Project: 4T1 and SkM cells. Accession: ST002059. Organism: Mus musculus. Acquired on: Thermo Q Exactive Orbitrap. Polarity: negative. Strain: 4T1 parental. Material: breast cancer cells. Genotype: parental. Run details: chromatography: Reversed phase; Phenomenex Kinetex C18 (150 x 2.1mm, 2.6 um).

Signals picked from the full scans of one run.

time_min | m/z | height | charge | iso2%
1.79 | 229.144 | 1.4e5 | - | -
1.79 | 449.150 | 4.8e5 | 1 | -
1.79 | 115.075 | 2.3e5 | 1 | -
1.80 | 343.140 | 4.8e7 | 1 | 3
1.80 | 357.156 | 1.9e7 | 1 | 3
1.80 | 297.134 | 1.8e7 | 1 | 2
1.80 | 116.927 | 2.1e6 | - | -
1.80 | 333.111 | 1.9e6 | 1 | 29
1.80 | 447.134 | 1.5e6 | 1 | -
1.80 | 299.045 | 9.6e5 | - | -
1.80 | 127.000 | 6.9e5 | 1 | -
1.80 | 117.927 | 2.9e5 | 1 | -
1.80 | 363.061 | 2.4e5 | 1 | 11
1.80 | 91.002 | 2.2e5 | - | -
1.80 | 501.198 | 2.0e5 | 1 | -
1.80 | 100.932 | 1.4e5 | - | -
1.80 | 123.901 | 1.3e5 | - | -
1.80 | 395.111 | 1.2e5 | - | -
1.80 | 360.130 | 1.2e5 | - | -
1.80 | 267.073 | 1.2e5 | - | -
1.80 | 144.922 | 1.1e5 | - | -
1.80 | 285.083 | 1.0e7 | - | -
1.80 | 299.099 | 3.7e6 | 1 | 6
1.80 | 287.080 | 6.8e5 | 1 | 2
1.80 | 163.060 | 2.8e5 | - | -
1.80 | 315.181 | 1.9e5 | 1 | -
1.80 | 119.034 | 1.8e5 | 1 | -
1.80 | 300.043 | 1.2e5 | 1 | -
1.82 | 239.077 | 9.5e6 | 1 | 6
1.82 | 240.077 | 6.5e5 | 1 | -
1.82 | 221.067 | 2.6e5 | - | -
1.82 | 287.087 | 1.9e5 | - | -
1.82 | 121.028 | 8.8e5 | 1 | -
1.82 | 275.055 | 8.5e5 | - | -
1.82 | 443.141 | 2.0e5 | 1 | 15
1.83 | 242.176 | 4.4e6 | 1 | 1
1.83 | 96.968 | 1.5e5 | - | -
1.83 | 482.261 | 1.1e5 | - | -
1.83 | 277.051 | 3.3e5 | 1 | 7
1.83 | 243.160 | 3.3e5 | 1 | -
1.84 | 286.084 | 1.2e6 | - | -
1.84 | 185.118 | 2.2e5 | 1 | -
1.84 | 253.145 | 1.9e5 | 1 | -
1.84 | 219.030 | 1.7e5 | - | -
1.84 | 135.044 | 1.4e5 | - | -
1.84 | 222.120 | 1.4e5 | - | -
1.84 | 353.233 | 1.2e5 | - | -
1.85 | 165.040 | 1.4e5 | - | -
1.86 | 351.218 | 3.8e5 | 1 | -
1.86 | 619.289 | 2.4e5 | 1 | -
1.87 | 297.153 | 2.6e6 | 1 | 5
1.87 | 265.148 | 1.5e6 | 1 | -
1.88 | 144.044 | 3.8e5 | 1 | -
1.88 | 161.099 | 2.1e5 | 1 | 4
1.88 | 345.050 | 2.0e5 | 1 | 9
1.88 | 208.109 | 3.0e5 | - | -
1.89 | 311.169 | 4.8e6 | 1 | 4
1.89 | 129.091 | 2.6e5 | 1 | -
1.90 | 309.174 | 2.2e5 | - | -
1.90 | 138.018 | 9.6e5 | 1 | -
1.90 | 283.104 | 3.8e5 | - | -
1.90 | 237.098 | 2.1e5 | - | -
1.90 | 353.200 | 1.7e5 | 1 | -
1.90 | 146.907 | 1.5e5 | - | -
1.90 | 213.149 | 1.3e5 | 1 | -
1.91 | 325.184 | 4.1e6 | 1 | 4
1.91 | 134.893 | 8.0e5 | - | -
1.91 | 293.179 | 4.4e5 | - | -
1.91 | 135.944 | 3.0e5 | 1 | 37
1.91 | 136.891 | 2.6e5 | - | -
1.93 | 150.001 | 5.9e5 | 1 | -
1.93 | 208.105 | 1.4e5 | 1 | -
1.93 | 221.121 | 7.4e6 | 1 | 3
1.93 | 207.105 | 4.2e6 | - | -
1.93 | 339.200 | 2.1e6 | 1 | 4
1.93 | 653.302 | 1.6e5 | 1 | -
1.93 | 209.102 | 1.4e5 | - | -
1.96 | 293.176 | 1.9e5 | 1 | -
1.96 | 152.034 | 1.5e5 | 1 | -
1.97 | 351.203 | 9.1e5 | 1 | 1
1.97 | 365.164 | 2.4e5 | 1 | -
1.97 | 429.180 | 1.7e5 | 1 | -
1.99 | 453.271 | 4.0e5 | 1 | 6
2.01 | 143.107 | 4.1e5 | 1 | -
2.03 | 239.060 | 4.0e5 | - | -
2.04 | 329.047 | 1.5e5 | - | -
2.04 | 375.053 | 1.1e5 | - | -
2.05 | 459.203 | 2.3e6 | 1 | 5
2.05 | 473.218 | 2.1e6 | 1 | 5
2.05 | 449.174 | 2.0e5 | 1 | 28
2.07 | 227.165 | 1.3e5 | 1 | -
2.07 | 431.184 | 2.5e5 | 1 | -
2.07 | 445.200 | 1.6e5 | - | -
2.09 | 157.122 | 7.4e5 | 1 | -
2.17 | 171.138 | 3.2e5 | 1 | -
2.20 | 134.893 | 4.8e5 | - | -
2.20 | 136.891 | 1.5e5 | - | -
2.22 | 365.219 | 5.4e5 | 1 | 5
2.22 | 341.174 | 1.1e5 | 1 | -
2.24 | 233.155 | 1.5e5 | - | -
2.25 | 165.040 | 1.3e5 | - | -
2.27 | 83.024 | 2.2e5 | 1 | -
2.27 | 90.008 | 1.2e5 | - | -
2.27 | 92.024 | 1.2e5 | - | -
2.27 | 107.035 | 1.1e5 | 1 | -
2.28 | 106.040 | 1.0e6 | 1 | -
2.29 | 205.159 | 1.1e5 | - | -
2.30 | 305.198 | 2.2e5 | - | -
2.31 | 467.286 | 4.7e5 | - | -
2.31 | 443.242 | 2.3e5 | 1 | 37
2.31 | 131.035 | 1.1e5 | - | -
2.33 | 347.172 | 3.9e5 | 1 | -
2.33 | 361.188 | 2.7e5 | 1 | 9
2.33 | 199.170 | 2.4e5 | 1 | -
2.33 | 301.166 | 1.5e5 | - | -
2.37 | 468.289 | 1.3e5 | - | -
2.40 | 106.040 | 9.7e5 | 1 | -
2.43 | 389.309 | 6.6e6 | - | -
2.43 | 391.306 | 1.6e5 | - | -
2.43 | 377.291 | 1.3e5 | - | -
2.44 | 695.312 | 2.2e5 | 1 | 8
2.44 | 681.297 | 1.5e5 | 1 | -
2.44 | 112.984 | 2.6e5 | - | -
2.45 | 106.040 | 4.2e5 | 1 | -
2.50 | 106.040 | 5.2e5 | 1 | -
2.53 | 390.312 | 1.8e6 | 1 | -
2.55 | 303.233 | 1.2e5 | 1 | -
2.56 | 227.201 | 6.1e5 | 1 | 1
2.56 | 557.497 | 1.1e5 | 1 | -
2.59 | 375.294 | 5.1e6 | 1 | 3
2.60 | 106.040 | 5.0e5 | 1 | -
2.61 | 253.217 | 1.7e5 | 1 | -
2.65 | 106.040 | 4.7e5 | - | -
2.71 | 106.040 | 4.9e5 | 1 | -
2.71 | 241.217 | 2.9e5 | 1 | -
2.90 | 255.233 | 9.6e6 | 1 | 2
2.90 | 585.528 | 1.0e6 | 1 | 9
2.90 | 351.221 | 2.4e5 | 1 | 3
2.90 | 134.893 | 2.3e5 | - | -
2.90 | 366.268 | 2.2e5 | - | -
2.90 | 417.341 | 1.2e5 | 1 | -
2.91 | 301.238 | 2.5e5 | 1 | -
2.93 | 367.262 | 3.5e5 | - | -
2.93 | 611.544 | 1.2e5 | 1 | -
2.94 | 106.040 | 1.4e6 | 1 | -
2.94 | 281.249 | 7.7e5 | 1 | 1
2.94 | 107.035 | 1.3e5 | - | -
3.01 | 134.893 | 2.0e5 | - | -
3.07 | 365.265 | 9.6e5 | - | -
3.11 | 417.322 | 1.9e5 | 1 | -
3.11 | 393.278 | 1.0e5 | 1 | 33
3.13 | 269.249 | 2.1e5 | 1 | -
3.14 | 106.040 | 1.4e6 | 1 | -
3.14 | 107.035 | 1.4e5 | - | -
3.14 | 131.035 | 1.2e5 | - | -
3.14 | 92.024 | 1.1e5 | - | -
3.17 | 533.406 | 3.1e5 | 1 | 9
3.19 | 131.035 | 2.6e5 | 1 | 3
3.19 | 107.035 | 1.8e5 | - | -
3.19 | 145.051 | 1.2e5 | - | -
3.19 | 130.040 | 1.2e5 | - | -
3.21 | 135.944 | 1.9e5 | 1 | 38
3.31 | 107.035 | 2.6e5 | 1 | -
3.31 | 131.035 | 2.4e5 | - | -
3.31 | 145.051 | 1.7e5 | - | -
3.31 | 92.024 | 1.5e5 | - | -
3.31 | 130.040 | 1.2e5 | - | -
3.31 | 133.051 | 1.1e5 | - | -
3.40 | 283.264 | 5.1e6 | 1 | 2
3.40 | 613.560 | 4.1e5 | 1 | 10
3.40 | 379.252 | 2.1e5 | 1 | 4
3.40 | 329.270 | 1.7e5 | 1 | -
3.41 | 106.040 | 2.5e6 | 1 | -
3.41 | 90.008 | 1.1e5 | - | -
3.49 | 92.024 | 2.0e5 | 1 | -
3.49 | 107.043 | 1.6e5 | - | -
3.49 | 90.008 | 1.6e5 | - | -
3.54 | 106.040 | 2.9e6 | - | -
3.54 | 107.035 | 2.7e5 | 1 | 21
3.58 | 131.035 | 1.8e5 | - | -
3.60 | 509.362 | 2.2e5 | 1 | 36
3.64 | 106.040 | 2.2e6 | 1 | -
3.64 | 83.024 | 4.0e5 | - | -
3.64 | 107.035 | 2.3e5 | - | -
3.64 | 92.024 | 1.4e5 | - | -
3.64 | 145.051 | 1.3e5 | 1 | -
3.64 | 90.008 | 1.1e5 | - | -
3.73 | 365.219 | 1.2e5 | 1 | -
3.74 | 116.927 | 1.0e7 | - | -
3.74 | 117.927 | 1.5e6 | 1 | 1
3.74 | 375.294 | 7.2e5 | 1 | 3
3.74 | 114.933 | 4.0e5 | - | -
3.74 | 87.007 | 3.2e5 | - | -
3.74 | 519.391 | 2.0e5 | 1 | -
3.75 | 207.105 | 1.9e5 | - | -
3.76 | 128.034 | 9.3e5 | 1 | -
3.76 | 88.003 | 4.5e5 | - | -
3.76 | 92.927 | 1.7e5 | - | -
3.76 | 285.083 | 1.4e5 | - | -
3.76 | 94.924 | 1.1e5 | - | -
